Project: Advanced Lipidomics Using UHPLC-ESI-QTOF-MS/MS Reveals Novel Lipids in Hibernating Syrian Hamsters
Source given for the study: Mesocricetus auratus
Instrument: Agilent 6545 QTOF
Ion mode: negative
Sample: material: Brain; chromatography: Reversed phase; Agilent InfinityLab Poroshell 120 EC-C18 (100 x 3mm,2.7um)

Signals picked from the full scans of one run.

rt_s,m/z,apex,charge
6,289.087,1.1e3,-
13,121.029,6.1e2,-
13,427.017,6.4e2,-
16,176.948,6.1e2,-
21,297.242,6.3e2,-
22,110.007,8.5e2,-
25,182.970,1.2e3,-
33,226.164,6.2e2,-
34,169.973,6.1e2,-
39,151.995,9.4e2,-
39,86.007,6.8e2,-
40,347.048,1.5e3,-
40,281.248,1.0e3,-
40,305.215,8.5e2,-
40,403.008,2.4e3,-
40,629.275,1.5e3,-
40,581.273,1.2e3,-
40,125.061,1.2e3,-
40,595.289,9.8e2,-
40,643.290,8.7e2,-
40,241.081,7.5e2,-
40,349.086,7.4e2,-
40,609.306,7.1e2,-
41,607.173,3.9e3,1
41,356.074,2.8e3,1
41,629.156,2.2e3,-
41,226.035,2.0e3,-
41,329.086,1.6e3,-
41,277.184,1.2e3,-
41,371.095,1.2e3,-
41,615.259,1.2e3,-
41,291.199,9.9e2,-
41,310.024,8.9e2,-
41,247.045,8.9e2,-
41,428.095,8.7e2,-
41,444.126,8.4e2,-
41,116.929,7.4e2,-
41,381.115,7.3e2,-
41,432.125,6.7e2,-
41,443.118,6.2e2,-
41,450.117,6.1e2,-
41,224.023,3.4e3,-
41,370.091,2.9e3,-
41,238.002,2.7e3,-
41,299.053,2.4e3,-
41,282.029,1.9e3,-
41,398.122,1.8e3,-
41,186.041,1.8e3,-
41,109.066,1.7e3,-
41,211.061,1.6e3,-
41,384.106,1.5e3,-
41,268.013,1.3e3,-
41,343.102,1.3e3,-
41,200.056,1.3e3,-
41,528.112,1.3e3,-
41,313.092,1.2e3,-
41,302.097,1.1e3,-
41,222.007,1.1e3,-
41,232.082,1.1e3,-
41,299.075,1.1e3,-
41,284.088,1.0e3,-
41,467.154,1.0e3,-
41,606.074,9.6e2,-
41,279.029,9.5e2,-
41,412.101,9.4e2,-
41,359.098,9.3e2,-
41,469.167,9.1e2,-
41,319.103,9.1e2,-
41,398.085,8.7e2,-
41,468.127,8.1e2,-
41,339.109,7.8e2,-
41,345.083,6.4e2,-
42,114.019,3.8e3,-
42,205.071,3.1e3,-
42,238.038,3.0e3,-
42,112.040,2.6e3,-
42,290.979,2.5e3,-
42,158.973,2.3e3,-
42,213.076,2.0e3,-
42,156.030,2.0e3,-
42,173.047,1.9e3,-
42,247.082,1.7e3,-
42,301.093,1.6e3,-
42,202.072,1.6e3,-
42,260.078,1.6e3,-
42,254.034,1.5e3,-
42,315.109,1.4e3,-
42,242.067,1.4e3,-
42,289.092,1.4e3,-
42,357.118,1.3e3,-
42,317.123,1.3e3,-
42,399.128,1.1e3,-
42,317.090,1.1e3,-
42,331.103,1.1e3,-
42,244.083,1.0e3,-
42,373.112,1.0e3,-
42,218.066,9.5e2,-
42,361.113,9.5e2,-
42,283.082,9.4e2,-
42,401.145,8.9e2,-
42,371.133,8.2e2,-
42,471.183,8.2e2,-
42,186.077,8.1e2,-
42,426.115,7.6e2,-
42,487.182,7.3e2,-
43,173.082,3.9e3,-
43,115.076,3.6e3,-
43,97.029,3.6e3,-
43,99.045,3.6e3,-
43,83.050,3.5e3,-
43,99.009,3.5e3,-
43,80.965,3.5e3,-
43,159.066,3.4e3,-
43,229.072,3.4e3,-
43,185.081,3.4e3,-
43,241.108,3.2e3,-
43,129.055,3.1e3,-
43,273.098,2.9e3,-
43,243.087,2.8e3,-
43,287.113,2.7e3,-
43,215.093,2.7e3,-
43,145.014,2.6e3,-
43,201.076,2.5e3,-
43,227.092,2.5e3,-
43,261.098,2.4e3,-
43,141.092,2.4e3,-
43,127.040,2.4e3,-
43,71.014,2.4e3,-
43,313.128,2.3e3,-
43,191.056,2.3e3,-
43,245.067,2.2e3,-
43,233.103,2.2e3,-
43,275.113,2.2e3,-
43,191.019,2.2e3,-
43,219.087,2.1e3,-
43,215.057,2.0e3,-
43,141.055,1.9e3,-
43,309.100,1.9e3,-
43,255.087,1.9e3,-
43,159.030,1.8e3,-
43,439.196,1.8e3,-
43,97.066,1.7e3,-
43,329.123,1.7e3,-
43,413.181,1.6e3,-
43,113.060,1.6e3,-
43,245.102,1.6e3,-
43,116.036,1.6e3,-
43,231.051,1.6e3,-
43,345.118,1.6e3,-
43,84.046,1.6e3,-
43,216.089,1.6e3,-
43,271.082,1.5e3,-
43,189.040,1.5e3,-
43,415.196,1.5e3,-
43,281.104,1.5e3,-
43,437.180,1.5e3,-
43,327.108,1.5e3,-
43,283.117,1.5e3,-
43,323.116,1.5e3,-
43,185.045,1.5e3,-
43,197.082,1.5e3,-
43,301.129,1.5e3,-
43,142.051,1.4e3,-
43,172.062,1.4e3,-
43,127.076,1.4e3,-
43,299.113,1.4e3,-
43,455.192,1.3e3,-
43,73.029,1.3e3,-
43,147.030,1.3e3,-
43,453.175,1.3e3,-
43,143.035,1.3e3,-
43,225.077,1.3e3,-
43,199.061,1.2e3,-
43,411.164,1.2e3,-
43,98.026,1.2e3,-
43,241.071,1.2e3,-
43,297.098,1.1e3,-
43,157.050,1.1e3,-
43,156.067,1.1e3,-
43,341.123,1.1e3,-
43,163.023,1.0e3,-
43,429.175,1.0e3,-
43,367.139,1.0e3,-
43,261.065,1.0e3,-
43,111.081,9.8e2,-
43,441.213,9.7e2,-
43,69.035,9.2e2,-
43,213.040,8.7e2,-
43,359.133,8.0e2,-
43,375.130,7.2e2,-
43,273.134,7.0e2,-
44,257.102,3.7e3,-
44,259.118,2.5e3,-
44,182.045,2.2e3,-
44,421.185,2.1e3,-
44,139.040,2.0e3,-
44,315.145,1.9e3,-
44,271.118,1.9e3,-
44,168.028,1.9e3,-
44,201.039,1.9e3,-
44,139.076,1.8e3,-
44,253.106,1.7e3,-
44,126.003,1.6e3,-
44,311.113,1.6e3,-
44,397.186,1.5e3,-
44,143.071,1.4e3,-
44,331.138,1.4e3,-
44,261.134,1.4e3,-
44,107.050,1.3e3,-
44,403.174,1.3e3,-
44,158.083,1.2e3,-
44,214.048,1.2e3,-
44,197.046,9.5e2,-
44,337.128,8.2e2,-
44,383.134,7.8e2,-
44,181.050,7.2e2,-
45,93.034,3.1e3,-
45,137.025,2.7e3,-
45,171.028,2.7e3,-
45,43.019,1.9e3,-
45,103.040,1.8e3,-
45,68.996,1.6e3,-
45,155.071,1.3e3,-
45,100.040,1.0e3,-
45,85.066,6.6e2,-
45,203.020,6.5e2,-
46,134.046,3.6e3,-
46,187.097,2.5e3,-
46,131.071,2.1e3,-
46,153.055,1.9e3,-
46,164.039,1.7e3,-
46,125.024,1.5e3,-
46,135.081,1.3e3,-
46,170.045,1.2e3,-
46,325.127,1.1e3,-
46,251.092,1.1e3,-
46,351.144,1.0e3,-
46,451.329,8.9e2,-
46,133.050,7.3e2,-
46,177.055,6.5e2,-
47,116.072,3.6e3,-
47,129.092,2.8e3,-
47,157.087,2.5e3,-
47,295.118,2.3e3,-
47,123.045,1.9e3,-
47,175.097,1.9e3,-
47,239.091,1.8e3,-
47,205.052,1.8e3,-
47,125.061,1.7e3,-
47,108.021,1.6e3,-
47,95.050,1.3e3,-
47,175.075,9.2e2,-
47,74.025,9.0e2,-
47,263.094,7.4e2,-
47,355.139,7.0e2,-
47,250.076,6.9e2,-
48,115.020,3.7e3,-
48,151.113,3.7e3,-
48,165.055,3.3e3,-
48,143.107,2.8e3,-
48,277.107,2.4e3,-
48,201.113,2.4e3,-
48,137.060,2.3e3,-
48,214.145,2.2e3,-
48,109.029,1.9e3,-
48,233.117,1.9e3,-
48,183.066,1.8e3,-
48,149.060,1.8e3,-
48,385.222,1.7e3,-
48,123.082,1.5e3,-
48,121.065,1.5e3,-
48,113.097,1.3e3,-
48,99.023,1.3e3,-
48,195.066,1.3e3,-
48,81.035,1.3e3,-
48,265.107,1.3e3,-
48,237.077,1.2e3,-
48,276.066,1.1e3,-
48,65.002,1.1e3,-
48,255.124,1.1e3,-
48,261.112,9.9e2,-
48,349.129,9.2e2,-
48,339.144,9.0e2,-
48,355.175,5.9e2,-
49,127.113,3.9e3,-
49,235.098,2.6e3,-
49,249.112,2.6e3,-
49,223.097,2.5e3,-
49,343.212,2.5e3,-
49,139.112,2.4e3,-
49,167.071,2.2e3,-
49,239.128,2.2e3,-
49,213.113,2.0e3,-
49,279.123,1.9e3,-
49,267.124,1.8e3,-
49,245.139,1.6e3,-
49,181.086,1.6e3,-
49,253.083,1.6e3,-
49,144.045,1.6e3,-
49,209.082,1.5e3,-
49,193.087,1.5e3,-
49,211.097,1.4e3,-
49,399.201,1.4e3,-
49,84.012,1.4e3,-
49,405.190,1.4e3,-
49,221.081,1.3e3,-
49,407.206,1.3e3,-
49,205.086,1.2e3,-
49,147.046,1.1e3,-
49,379.174,1.1e3,-
49,163.076,1.1e3,-
49,401.217,9.7e2,-
49,137.097,9.6e2,-
49,333.157,8.8e2,-
49,191.071,8.7e2,-
49,167.035,8.3e2,-
49,337.165,8.3e2,-
49,335.148,8.1e2,-
49,165.092,7.5e2,-
49,427.196,6.8e2,-
49,409.186,6.3e2,-
49,323.148,6.3e2,-
49,483.221,6.0e2,-
51,227.128,3.4e3,-
51,228.160,3.3e3,-
51,83.014,3.2e3,-
51,177.092,2.8e3,-
51,121.029,2.8e3,-
51,393.227,2.5e3,-
51,221.118,2.4e3,-
51,179.107,2.4e3,-
51,239.068,2.3e3,-
51,345.170,2.0e3,-
51,409.223,1.9e3,-
51,299.149,1.8e3,-
51,215.129,1.8e3,-
51,263.128,1.7e3,-
51,411.237,1.7e3,-
51,235.134,1.6e3,-
51,341.197,1.6e3,-
51,389.197,1.4e3,-
51,130.051,1.2e3,-
51,427.232,1.2e3,-
51,564.257,1.1e3,-
51,257.140,1.1e3,-
51,165.128,9.9e2,-
51,546.248,8.9e2,-
51,242.140,8.6e2,-
51,309.133,8.6e2,-
51,321.169,8.4e2,-
51,361.223,8.1e2,-
51,205.122,7.9e2,-
51,317.160,7.6e2,-
51,375.166,7.6e2,-
51,449.215,7.3e2,-
51,590.273,7.1e2,-
51,455.228,6.6e2,-
51,457.242,5.8e2,-
52,369.228,3.4e3,1
52,153.128,2.7e3,-
52,323.185,2.0e3,-
52,92.026,1.9e3,-
52,391.211,1.9e3,1
52,379.212,1.7e3,1
52,283.154,1.6e3,-
52,265.145,1.5e3,-
52,297.134,1.5e3,-
52,247.133,1.4e3,-
52,397.222,1.1e3,-
52,548.264,1.1e3,-
52,219.102,1.1e3,-
52,373.197,1.0e3,-
52,359.170,9.8e2,-
52,209.153,9.7e2,-
52,423.238,7.5e2,-
52,401.174,7.5e2,-
52,329.168,7.1e2,-
52,271.155,7.0e2,-
52,459.262,6.6e2,-
52,465.212,6.2e2,-
52,399.159,6.0e2,-
53,242.176,2.9e3,-
53,181.123,2.7e3,-
53,256.155,2.7e3,-
53,303.144,2.5e3,-
53,191.107,2.2e3,-
53,281.139,2.2e3,-
53,251.128,1.8e3,-
53,343.175,1.7e3,-
53,510.283,1.6e3,-
53,341.160,1.6e3,-
53,141.128,1.5e3,-
53,199.098,1.5e3,-
53,223.134,1.4e3,-
53,253.144,1.4e3,-
53,313.201,1.3e3,-
53,241.145,1.2e3,-
53,267.159,1.2e3,-
53,269.139,1.2e3,-
53,193.123,1.1e3,-
